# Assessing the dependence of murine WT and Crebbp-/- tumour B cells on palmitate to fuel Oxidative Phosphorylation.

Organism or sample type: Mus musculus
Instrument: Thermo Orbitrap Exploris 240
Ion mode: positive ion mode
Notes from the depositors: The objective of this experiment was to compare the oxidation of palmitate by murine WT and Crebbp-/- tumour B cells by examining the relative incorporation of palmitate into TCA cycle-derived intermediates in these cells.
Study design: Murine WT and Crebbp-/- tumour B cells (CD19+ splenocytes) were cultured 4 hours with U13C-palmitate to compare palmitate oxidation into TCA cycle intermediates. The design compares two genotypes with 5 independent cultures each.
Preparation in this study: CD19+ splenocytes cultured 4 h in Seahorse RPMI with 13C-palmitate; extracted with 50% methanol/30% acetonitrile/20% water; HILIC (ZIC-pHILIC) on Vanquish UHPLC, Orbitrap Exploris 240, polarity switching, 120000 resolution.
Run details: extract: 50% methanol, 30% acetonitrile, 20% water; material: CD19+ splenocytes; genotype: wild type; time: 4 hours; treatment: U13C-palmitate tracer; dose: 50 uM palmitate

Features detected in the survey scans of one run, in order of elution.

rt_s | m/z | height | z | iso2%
530 | 261.121 | 8.8e4 | - | -
530 | 110.060 | 4.9e4 | - | -
530 | 164.067 | 4.5e4 | - | -
530 | 667.344 | 4.5e4 | - | -
531 | 238.107 | 7.6e4 | - | -
531 | 325.043 | 7.5e4 | - | -
531 | 191.066 | 5.5e4 | - | -
531 | 358.163 | 5.1e4 | - | -
532 | 610.096 | 2.7e5 | 1 | 13
532 | 600.284 | 1.9e5 | - | -
532 | 654.060 | 5.6e4 | - | -
532 | 608.089 | 4.3e5 | 1 | -
532 | 630.071 | 1.9e5 | 1 | -
532 | 212.044 | 1.4e5 | - | -
532 | 274.057 | 1.3e5 | - | -
532 | 625.116 | 1.0e5 | - | -
532 | 652.054 | 6.7e4 | - | -
532 | 627.122 | 6.7e4 | - | -
532 | 467.147 | 5.9e4 | - | -
532 | 841.159 | 5.6e4 | - | -
532 | 819.177 | 5.4e4 | - | -
532 | 100.039 | 4.9e4 | - | -
533 | 118.086 | 6.6e5 | - | -
533 | 397.184 | 3.1e5 | - | -
533 | 97.991 | 1.3e5 | - | -
533 | 632.078 | 1.2e5 | - | -
533 | 256.059 | 1.1e5 | - | -
533 | 445.667 | 6.4e4 | - | -
534 | 241.031 | 3.2e5 | - | -
534 | 343.165 | 2.1e5 | - | -
534 | 235.077 | 6.0e4 | - | -
534 | 296.052 | 5.7e4 | - | -
534 | 225.123 | 5.2e4 | - | -
534 | 162.929 | 4.9e4 | - | -
535 | 291.069 | 1.0e5 | - | -
535 | 139.018 | 8.9e4 | - | -
535 | 159.088 | 8.5e4 | - | -
535 | 166.975 | 7.7e4 | - | -
535 | 421.174 | 7.7e4 | - | -
535 | 236.081 | 7.1e4 | - | -
